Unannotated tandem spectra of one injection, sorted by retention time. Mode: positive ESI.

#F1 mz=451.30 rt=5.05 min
419.2731 100
433.2476 75
391.2904 32
407.3641 30
389.1493 17
377.3286 16
420.2949 11
363.1234 10
434.2193 8
421.2420 8
415.2848 7
387.1602 7
401.2795 6
405.3290 6
423.2478 5
392.3665 5
375.3138 5
349.2405 5
347.3434 5
323.1809 5
361.2216 4
345.1107 4
393.2647 4
335.2372 3
333.2937 3
307.2809 3
291.2288 3
390.2462 3

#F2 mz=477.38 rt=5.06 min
445.2581 100
459.2686 79
433.3557 42
417.3630 31
415.3515 17
403.3404 14
389.2537 12
441.1903 10
401.3499 8
431.3685 8
375.2822 7
349.2262 7
419.2788 6
449.3791 6
373.2314 6
460.2033 6
363.2146 6
447.3399 6
387.2412 5
427.3122 5
446.3744 5
331.2482 4
377.2844 4
317.2448 4
345.3107 4
333.2625 4
361.2833 3
303.2644 3

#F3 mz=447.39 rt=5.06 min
415.2502 100
416.2712 67
429.2547 64
430.3629 61
403.3202 40
387.2955 22
404.3643 21
373.3308 17
412.4715 17
385.2079 15
388.2477 14
359.3388 13
411.3629 11
410.3092 11
419.2574 10
360.2099 9
386.4225 9
389.2947 9
417.3775 9
371.3521 8
300.3152 8
375.2662 8
319.2892 7
401.3142 7
374.3658 7
397.4035 6
345.2910 6
383.1403 6

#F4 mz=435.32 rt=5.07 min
403.2106 100
417.2559 79
418.2813 35
375.2376 34
391.3358 34
404.3131 31
392.3535 16
361.3611 16
373.2064 14
376.2270 12
362.3962 9
359.3460 9
347.3134 8
363.3448 8
371.3257 8
389.2392 8
400.2576 7
348.2110 7
331.0758 7
407.1976 7
399.4329 6
317.3858 6
406.2123 6
349.3711 5
393.3655 5
390.4229 5
307.2944 5
420.1918 5

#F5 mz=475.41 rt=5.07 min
457.3150 100
443.2892 82
431.3066 38
362.3801 20
458.3875 18
415.1812 17
401.3425 14
413.3155 13
439.3529 12
387.3091 8
447.2985 8
429.3210 7
444.2883 7
399.2768 7
347.3589 5
445.2699 5
425.3351 5
403.3105 4
249.2893 4
315.3722 4
373.3455 4
371.4467 3
432.4169 3
361.3687 3
459.6924 3
411.2968 3
417.2357 3
345.2798 3

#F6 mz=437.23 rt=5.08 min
405.2544 100
419.2892 60
393.1908 32
377.2666 25
363.2556 13
420.2571 11
375.2544 11
401.2944 10
387.3145 9
406.2601 8
361.3563 6
345.3298 6
379.2765 6
333.2924 6
391.3284 5
349.2988 5
407.2186 5
335.2409 5
409.3626 5
376.4369 4
309.3267 4
378.3096 4
277.0281 3
291.3407 3
374.4280 3
404.2874 3
359.4446 3
337.3181 3

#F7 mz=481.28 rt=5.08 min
449.4035 100
463.3668 50
421.2476 40
437.3856 28
407.3753 19
419.3558 13
445.3864 8
353.1552 8
377.3169 7
405.3448 7
393.2690 6
379.3233 6
417.3193 5
335.2057 5
453.3407 5
464.4145 5
391.2387 5
351.2225 4
349.3684 4
431.3624 4
389.3563 4
451.3683 4
363.4050 4
435.4757 3
423.2606 3
347.3226 3
323.3033 3
381.2556 3

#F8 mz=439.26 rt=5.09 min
407.2846 100
421.2885 72
379.2187 27
395.2856 20
365.1264 16
403.2356 10
377.3927 10
389.3456 9
351.2743 8
393.1644 7
363.2312 7
408.3684 6
311.3048 5
411.3860 5
422.2989 5
337.3525 5
409.3907 5
375.2635 5
423.4226 5
335.2917 4
295.2261 3
279.1863 3
353.1075 3
381.2112 3
307.2453 3
321.2637 3
323.2414 3
309.1857 3

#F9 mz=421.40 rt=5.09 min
389.2277 100
403.2480 73
390.2163 36
404.3281 33
377.3507 33
361.2653 26
362.2233 13
333.3409 12
347.3405 12
385.3639 11
371.2179 10
359.2462 10
348.2828 10
393.2747 10
378.2943 9
375.2256 8
345.2315 7
334.2528 6
321.2537 6
379.2632 6
319.3007 6
293.2687 6
363.2984 6
386.3517 6
376.2158 5
343.2024 5
391.4344 5
394.3380 5

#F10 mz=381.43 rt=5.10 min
349.2125 100
363.2949 75
321.3256 39
337.1927 23
307.3385 16
293.2684 12
345.1491 10
305.3149 10
364.3332 10
335.3507 10
350.2658 8
319.1959 8
351.2638 8
353.2074 7
323.1305 6
281.1914 6
279.3025 5
365.4092 5
322.2139 5
331.1483 5
253.1849 5
263.2632 5
317.3938 4
303.3514 4
338.1634 4
177.1943 4
221.1109 4
315.3548 4

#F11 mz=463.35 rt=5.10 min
431.2509 100
445.2932 72
419.2579 32
403.3041 24
401.2841 21
389.2571 16
387.3366 11
375.3323 8
433.3753 8
417.3144 7
427.2509 7
435.4090 7
331.3014 7
446.3504 7
359.3363 6
399.2765 6
361.2294 6
413.3682 4
347.2815 4
335.3066 4
405.3830 4
333.2943 4
432.2974 3
317.2944 3
363.3323 3
391.3303 3
418.4663 3
319.2650 3

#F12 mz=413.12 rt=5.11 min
381.2530 100
395.2894 77
380.2463 52
394.2756 47
353.3178 26
301.2460 24
369.3573 17
377.3369 16
339.3173 14
352.3207 11
368.3135 11
351.2514 10
363.3487 10
367.3352 10
338.4015 9
396.2763 9
325.2490 8
362.3175 7
349.2153 7
403.9725 6
383.3213 6
337.2534 6
309.1718 5
385.2294 5
281.1291 5
323.2636 4
348.2205 4
366.4139 4

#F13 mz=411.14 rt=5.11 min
379.2630 100
393.2720 81
351.2380 32
378.4094 27
392.2763 21
367.2822 19
337.3015 15
375.2409 13
365.2611 10
361.3639 10
394.3556 9
323.2819 8
349.3899 6
321.1129 6
381.3446 6
350.3993 5
307.3014 5
383.2373 5
319.3357 5
366.3107 5
283.3064 5
380.3051 4
295.2804 4
279.1083 4
251.2681 4
333.2842 4
335.3420 4
291.2882 4

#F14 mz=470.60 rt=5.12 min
438.2953 100
452.3484 99
453.3144 64
439.2349 50
396.3134 27
410.2264 26
427.4268 25
434.3203 24
411.3554 23
397.2580 18
426.3614 15
409.3239 15
435.3485 14
420.2793 12
440.2547 11
424.2633 10
425.5223 9
408.3837 9
394.2330 8
364.2695 8
454.2798 8
327.2471 7
381.4644 6
322.2645 6
395.2442 6
382.2488 6
442.3411 5
406.2820 5

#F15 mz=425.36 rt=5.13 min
393.2110 100
407.2732 75
365.2008 41
394.2131 21
408.3318 21
351.2056 16
389.1897 15
381.3365 15
363.3115 11
375.1985 10
366.3203 9
337.2176 7
361.2310 7
349.1816 6
379.2851 6
395.3503 6
352.2628 6
382.3344 5
397.3437 5
321.2745 4
390.3013 4
353.3144 4
380.6552 4
415.8897 4
396.3737 4
339.2484 4
297.3225 4
416.8795 4

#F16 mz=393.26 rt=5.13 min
361.2112 100
375.2311 64
349.2874 31
333.2039 25
360.3887 22
374.2787 20
319.2242 13
331.2449 11
305.2472 10
365.1399 8
363.3072 7
343.2737 7
357.2063 7
347.1896 7
332.2610 6
265.2891 6
317.2246 6
335.2077 5
289.2875 5
348.3326 4
291.3063 4
301.2110 4
318.3252 4
329.2865 4
376.2085 4
328.3300 3
315.3479 3
334.2664 3

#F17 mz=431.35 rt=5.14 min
399.2361 100
413.3151 77
400.2521 52
414.3596 42
387.3129 30
371.3030 29
372.3004 17
358.3127 14
388.2914 13
395.2523 13
403.2813 12
381.3301 12
369.2777 10
355.3364 9
415.2587 9
385.4215 9
401.3120 8
357.2496 8
367.2736 8
343.2076 8
314.3273 7
328.3239 7
404.2020 7
370.2623 6
301.2772 6
344.1620 6
396.3435 6
316.9750 5

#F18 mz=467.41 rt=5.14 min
435.2730 100
449.2856 73
407.2493 33
423.3554 22
393.2494 22
405.3315 14
431.2481 10
325.1516 9
379.3361 8
391.2126 8
417.3575 8
363.3512 7
335.1980 7
450.4481 7
439.4079 7
436.4225 6
349.2838 6
421.2420 6
339.3181 5
408.2824 4
321.2372 4
353.0084 4
377.2445 4
337.1679 4
437.4235 4
305.2376 3
251.2262 3
277.2465 3

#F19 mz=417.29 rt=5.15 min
385.2580 100
399.3025 69
373.3904 44
400.3428 36
357.2600 31
386.2650 24
329.2628 20
343.2365 18
387.4439 16
371.1369 16
358.2951 15
389.2904 14
345.4091 11
337.2168 10
257.2738 8
367.3175 8
297.2689 7
390.3737 7
283.2534 7
167.0703 7
374.2679 7
381.3484 6
331.1525 6
302.2907 6
402.2983 6
353.4094 6
339.3667 6
349.3388 6

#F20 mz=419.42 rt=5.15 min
387.2170 100
401.2541 77
375.3329 53
388.2607 45
359.1251 39
402.3774 37
360.3191 23
391.3276 19
373.3145 18
345.1939 18
376.2859 16
343.3189 12
383.3065 12
361.3240 11
374.2832 11
229.0909 10
357.2933 10
315.1942 9
347.3823 9
331.2943 9
363.3096 8
377.2160 8
316.1849 8
346.1454 7
404.3602 7
348.2699 7
301.2135 5
349.2774 5

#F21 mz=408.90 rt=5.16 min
390.2704 100
376.3023 87
377.2999 59
391.2690 59
348.3249 29
364.3098 24
349.2930 20
334.3474 19
378.4032 18
335.1855 17
365.3639 16
372.3159 14
380.1768 14
332.2504 12
358.4116 10
373.2170 10
362.3459 10
381.3357 9
291.3280 9
320.3517 8
346.3128 8
345.2503 8
350.2403 8
344.3224 7
278.1827 7
279.2706 7
292.2395 7
379.3174 6

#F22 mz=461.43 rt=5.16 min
429.1847 100
443.2250 69
430.2593 58
417.3533 42
444.3036 38
401.3145 22
418.2960 19
402.3101 16
387.2622 16
388.2910 13
399.3146 12
425.3447 11
415.1997 10
445.3428 8
400.3603 8
433.3414 7
374.3167 7
385.2344 6
333.3486 6
411.2357 6
397.3805 5
359.3380 5
343.2807 5
375.3676 5
329.2281 5
386.1530 4
360.3623 4
434.4163 4

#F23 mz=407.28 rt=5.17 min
375.2194 100
389.2242 73
363.1808 29
347.2811 15
357.1865 10
333.2806 9
390.2892 9
345.2486 8
371.2370 7
319.3120 6
379.2990 6
376.2340 6
331.2991 6
279.2603 5
361.3386 5
303.0856 5
343.2164 4
377.2662 4
364.1504 3
349.2839 3
335.3650 3
334.3129 3
317.2921 3
262.7752 3
329.2023 3
348.3312 3
291.1912 3
261.2732 2

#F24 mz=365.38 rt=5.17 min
333.2850 100
347.2716 93
305.1812 27
321.2044 23
291.1922 20
348.3376 11
303.2496 10
337.3043 9
315.2514 8
307.3025 8
277.2234 7
319.2245 7
329.1734 6
262.2481 5
293.2841 5
306.2526 5
301.2320 4
289.2838 4
335.2883 4
287.0763 4
323.3726 4
283.2526 4
219.1001 4
334.2757 4
322.1040 3
279.2026 3
237.1599 3
292.2990 3

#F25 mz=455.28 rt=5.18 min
423.2698 100
437.3112 71
436.4896 51
395.2433 25
411.3237 19
381.3391 13
419.3240 13
393.3219 11
438.3727 10
367.2463 9
405.3254 9
323.2706 9
424.2790 6
391.3253 6
409.3953 5
353.2780 5
327.2406 5
379.3524 5
425.3600 4
427.3684 4
397.4049 4
351.2898 4
321.2088 4
383.1960 4
322.3558 3
337.3627 3
396.3073 3
309.3150 3

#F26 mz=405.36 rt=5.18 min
373.2309 100
387.2495 66
388.2757 61
374.2585 59
361.3723 37
345.2133 29
346.3057 17
317.2912 16
332.3121 15
331.3281 14
362.3008 12
360.3929 11
359.2424 10
327.2919 9
378.3797 9
355.1574 9
303.2919 9
370.3637 8
343.2988 7
347.2790 7
390.3167 7
329.1191 7
356.3474 6
376.2862 6
369.1902 6
264.3248 6
340.8000 6
315.2372 6

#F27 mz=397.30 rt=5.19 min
365.2229 100
379.2193 63
337.1811 27
380.2865 17
353.3021 14
323.2096 13
361.2486 11
366.3266 11
293.2121 10
347.2151 9
351.1882 9
335.3397 7
338.2847 7
333.2469 6
309.2153 6
321.3273 5
307.2153 5
355.2708 5
265.1427 5
367.3427 4
263.2108 4
279.2120 4
259.1489 4
281.0904 4
324.1879 4
369.2417 4
277.1842 4
352.2372 4

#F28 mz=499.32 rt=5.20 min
467.2231 100
481.3476 86
439.2120 35
455.1892 31
425.2865 25
463.2273 21
437.3203 13
482.3544 11
397.3503 11
423.3761 11
480.6821 10
435.2260 9
409.3446 9
471.3910 9
411.3604 7
383.2332 7
419.3586 7
381.3482 6
395.2756 6
449.3863 6
469.3228 5
353.2535 5
341.3393 5
369.2156 5
351.3107 5
393.4038 4
468.3208 4
367.2194 4

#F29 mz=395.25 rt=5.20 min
363.2552 100
377.2581 71
335.1060 25
351.2725 18
367.2937 14
321.3746 13
378.3387 12
364.2668 10
349.2066 10
345.2707 9
365.3490 8
291.1922 7
336.2784 7
359.4094 6
303.2169 6
360.2841 5
307.2877 5
318.9955 5
333.2922 5
293.3572 5
279.0532 5
353.2850 4
331.1837 4
305.3212 4
265.1386 4
309.3139 4
263.0497 4
234.2072 4

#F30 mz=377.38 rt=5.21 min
345.2274 100
359.2247 75
317.2834 35
333.2519 31
315.2962 14
303.1693 11
360.2838 11
331.1931 11
275.0938 10
346.2475 10
289.2715 8
341.2005 8
285.2195 7
349.1999 7
301.3382 6
249.0284 6
321.3234 6
313.2621 6
319.2949 6
273.1723 6
327.2182 5
347.2540 5
332.2464 4
318.3947 4
261.2539 4
287.2633 3
299.2232 3
245.2934 3

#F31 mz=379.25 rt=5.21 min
347.1772 100
361.2783 64
319.2967 21
335.3593 16
305.0895 14
351.3666 9
317.2108 8
349.1987 7
343.2440 6
329.2711 6
251.1809 5
333.3087 5
303.3419 5
321.3191 5
263.2097 4
362.2941 4
275.3139 4
247.2652 4
233.2307 3
277.1336 3
279.2585 3
219.1009 3
315.3398 3
302.6783 3
293.2752 3
287.2855 3
281.3016 2
320.2899 2

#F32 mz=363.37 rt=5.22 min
331.3011 100
345.2643 73
303.2208 37
319.3136 35
335.2863 24
346.2675 19
317.3108 12
261.2458 11
289.1338 11
313.2523 9
287.0656 7
327.1715 7
333.3800 7
301.2646 7
255.0570 6
307.3331 6
275.2439 6
258.1217 6
209.1952 5
247.2552 5
336.2127 5
332.3676 5
271.1884 5
320.2985 4
265.2095 4
223.1678 4
285.3000 4
348.2782 4

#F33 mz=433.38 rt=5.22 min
401.2385 100
415.2428 77
389.2692 34
402.2206 33
416.2570 31
373.2613 24
371.2779 13
359.2706 13
374.3375 13
397.2473 10
357.2618 9
390.2876 8
387.2397 8
388.4434 7
360.2690 7
305.2954 7
345.3089 7
372.2364 6
405.3591 6
383.1991 6
331.3107 6
369.2902 5
301.0450 4
398.3421 4
347.2262 4
403.3461 4
313.3544 4
375.3101 4

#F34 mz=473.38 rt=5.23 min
441.2572 100
455.2904 72
429.2751 50
437.2855 21
413.2617 19
399.2907 15
442.3354 14
411.3367 13
385.3491 12
445.4508 11
456.1939 10
345.3223 10
427.4976 10
443.2597 9
409.2889 8
457.3559 7
423.3101 7
341.2037 6
387.4038 6
371.2352 5
430.3237 5
397.3828 5
373.3052 4
395.2503 4
386.2959 4
229.0816 4
412.3283 4
367.3302 3

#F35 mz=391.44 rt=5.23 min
359.2271 100
374.2628 90
360.2562 77
373.3159 66
332.2380 27
331.3571 26
347.3239 25
348.2718 16
355.3747 16
363.2047 12
318.3042 11
329.2537 11
333.2268 10
364.2981 9
257.1986 9
302.2296 9
317.2354 9
345.3021 9
330.1893 8
349.2908 7
315.2266 7
327.0995 7
375.1371 6
334.3545 6
232.2687 6
303.2198 6
316.3851 6
149.0592 5

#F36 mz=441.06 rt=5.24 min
409.2268 100
423.3012 68
381.3209 26
422.2850 24
408.2527 22
397.3125 16
405.3415 12
367.2777 10
379.3322 8
391.3153 7
323.1045 6
380.3026 6
353.3870 6
365.2632 6
377.3189 6
395.2782 5
424.3310 5
396.3121 5
339.3254 4
411.2609 4
351.3830 4
413.3111 4
383.1588 4
373.2357 4
288.2114 4
311.1988 4
341.3108 3
378.3781 3

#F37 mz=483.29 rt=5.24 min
451.1786 100
465.3278 60
423.2386 29
439.4174 23
409.3540 17
421.3825 13
447.3046 11
466.3239 10
452.3131 10
419.2340 9
464.6532 9
395.2262 6
455.4283 6
437.2469 6
407.3076 6
424.2368 5
433.3155 5
467.3925 5
355.2903 5
393.3447 5
453.3216 4
381.2576 4
321.3535 4
425.3082 4
365.2154 4
448.2584 4
353.2977 4
380.3111 3

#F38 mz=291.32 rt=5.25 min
259.1652 100
273.1442 82
274.2224 67
260.1384 45
231.2466 44
263.2275 44
232.2408 31
247.1952 22
218.2715 17
217.2305 16
246.2155 14
203.2162 9
234.1955 9
233.2487 9
255.2934 8
221.1895 8
192.1449 8
245.1478 8
230.1503 8
204.2053 8
193.0815 7
261.1464 7
235.2070 7
189.0802 7
216.2260 6
191.1877 6
214.2340 6
222.8890 6

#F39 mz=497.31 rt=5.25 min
465.2655 100
479.1783 65
437.3123 33
453.3292 23
423.4142 16
461.2767 15
409.3199 10
435.2506 8
393.1699 8
451.2498 7
407.3226 7
421.3738 7
480.2658 7
433.1767 6
467.3542 6
447.2552 6
466.3990 5
425.3709 5
349.2245 4
405.3268 4
395.2573 4
422.7484 4
367.2591 4
365.1863 4
355.1902 4
369.3431 4
377.1694 4
454.3174 4

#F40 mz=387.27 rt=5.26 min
355.2469 100
369.2248 71
327.3079 24
351.1895 19
343.3622 19
341.3657 18
313.2594 18
359.1641 12
299.1893 11
357.2976 10
337.0992 8
325.3384 8
344.2724 7
370.3523 7
315.2930 7
271.1420 6
283.3158 6
311.1420 6
345.2011 6
372.2542 6
329.3546 5
285.2883 5
323.3044 5
295.0264 5
309.2881 5
267.1793 5
300.2881 4
349.2639 4

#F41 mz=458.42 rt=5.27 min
426.2881 100
440.3023 91
427.3342 60
441.2300 51
415.3626 29
414.3238 19
398.2430 17
399.3304 16
423.2906 14
422.4243 11
384.3285 11
397.2802 11
385.2820 10
408.2718 10
442.1852 9
413.3378 8
409.2321 8
412.4119 8
421.7581 7
420.4764 7
394.4022 6
449.1544 6
429.3701 6
383.3556 6
371.3311 6
370.3639 6
431.3563 6
331.3205 5

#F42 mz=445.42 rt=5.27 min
413.2478 100
427.2613 77
401.1652 32
385.2677 24
428.2737 20
409.2389 17
414.2294 17
301.0728 10
386.2926 9
429.3808 9
371.1941 9
383.2825 9
297.3323 8
357.3047 8
402.2843 7
395.2186 7
399.3378 7
410.3073 7
415.2162 7
369.2304 6
387.2860 6
341.2520 5
381.2424 5
417.3507 5
317.2696 5
372.2838 5
359.2144 5
384.2847 4

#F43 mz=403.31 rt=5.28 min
371.2220 100
385.2563 72
372.2572 33
359.3373 32
343.2861 25
386.3004 20
329.1767 16
344.2928 13
367.4059 13
353.1798 12
375.3368 11
358.4339 11
357.1400 10
341.3173 10
339.2721 10
360.2721 9
387.3760 7
327.2910 7
315.3076 7
271.3287 7
283.2874 6
373.3805 6
317.3249 6
345.3004 5
277.2655 5
316.3726 5
361.1853 5
374.6917 4

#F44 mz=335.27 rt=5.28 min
303.2547 100
317.2615 65
275.2065 39
291.2628 33
289.3279 25
261.3072 23
293.3254 20
318.1841 15
306.7293 13
247.2807 12
277.2621 11
258.0979 10
299.2791 9
249.2297 8
176.2069 7
308.3135 7
276.2051 7
207.1694 7
217.2093 6
259.1754 6
321.1215 6
175.2079 6
257.1767 6
318.8336 5
274.2543 5
290.2504 5
304.1893 4
219.1660 4

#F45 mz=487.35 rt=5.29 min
455.2320 100
469.2341 83
443.2706 36
427.3025 35
413.2875 18
451.3910 12
456.2417 11
425.2338 10
411.3123 9
437.3026 8
373.3619 8
457.3199 8
359.2886 7
459.3014 7
399.1975 7
385.2096 7
381.3826 6
341.2588 6
470.3795 6
397.3424 6
412.3532 5
445.4350 5
325.3088 5
327.1798 4
426.3150 4
401.2236 4
441.4084 4
471.4870 4

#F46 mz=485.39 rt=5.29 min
453.2582 100
467.3112 79
372.4571 50
441.2896 31
425.2575 26
411.3802 22
468.4334 21
355.3712 14
449.3090 14
423.4780 11
454.3760 9
259.2866 9
457.4258 9
439.3941 9
397.3035 7
409.3021 7
435.1913 6
442.4595 6
421.3698 6
339.3897 6
427.3148 5
405.3467 5
357.3420 5
299.2883 5
341.3734 5
393.2387 5
325.2518 5
381.3895 4

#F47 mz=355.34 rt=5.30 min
323.1339 100
337.2252 62
295.3116 49
267.1217 34
327.2319 31
338.2934 21
309.2159 19
281.1736 16
324.2173 14
305.2570 13
339.6743 13
312.2422 12
296.1044 10
328.2274 10
319.2162 9
291.1211 9
297.2351 8
251.2978 7
313.3132 7
311.3228 7
293.2709 7
310.2474 6
341.2647 6
255.2514 6
307.0551 5
210.1516 5
274.3252 5
230.0948 5

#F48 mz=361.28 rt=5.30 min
329.2860 100
343.3224 65
301.2115 47
317.1518 38
287.2643 20
333.2958 15
344.2583 14
325.3188 10
273.2025 10
297.2648 9
285.2804 9
289.2552 9
271.1812 8
319.0995 8
249.2611 8
303.2688 8
331.1347 8
259.0515 8
318.2086 8
241.2433 7
223.1467 7
215.0500 7
286.1646 7
283.1207 6
315.2144 6
202.0859 6
302.2981 6
233.1068 6

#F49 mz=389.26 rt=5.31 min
357.2580 100
371.2640 75
345.2118 46
329.2326 33
361.3896 20
343.1852 15
331.3040 15
315.3242 14
301.3439 12
327.2675 12
359.2151 10
353.3366 9
339.2409 9
372.2239 7
313.3429 7
285.0756 7
317.2056 6
260.9166 6
346.3158 5
351.3917 5
289.3036 5
287.2299 5
325.3568 5
231.1363 5
330.1104 4
297.0038 4
303.2689 4
360.7073 4

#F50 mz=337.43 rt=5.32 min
305.1614 100
319.2275 66
277.2580 35
293.1414 25
263.2209 19
309.3161 13
306.0807 11
320.1435 11
291.2183 11
259.2249 8
301.2724 8
295.3578 8
275.2869 8
273.1567 5
249.1404 5
322.1822 5
247.3070 5
287.2281 5
282.2786 5
307.3756 5
264.2297 5
191.2175 4
221.2427 4
201.2525 4
272.2814 3
237.0825 3
294.1852 3
205.1375 3

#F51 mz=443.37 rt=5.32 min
411.2484 100
425.3072 71
399.2018 29
383.2763 24
426.3623 16
407.3271 16
369.3332 14
412.2750 14
367.2616 8
381.3495 8
379.2140 7
355.1322 7
415.3282 7
400.2885 7
413.3708 6
393.2563 6
397.3214 6
384.3171 5
405.2955 5
370.3202 4
365.1651 4
315.3804 4
309.2338 3
339.3034 3
353.3047 3
427.4384 3
341.2395 3
385.2855 3

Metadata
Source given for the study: uncultured eukaryote
Instrument: LTQ XL
Preparation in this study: Seawater dissolved organic matter extracted on PPL resin, eluted with methanol; LTQ XL mass spectrometry.
This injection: method: LTQ XL; extract: PPL resin solid-phase extraction, methanol eluate; material: marine dissolved organic matter from seawater; setting: pier seawater
Study: SIO Pierwater Marine DOM extract by PPL Resin
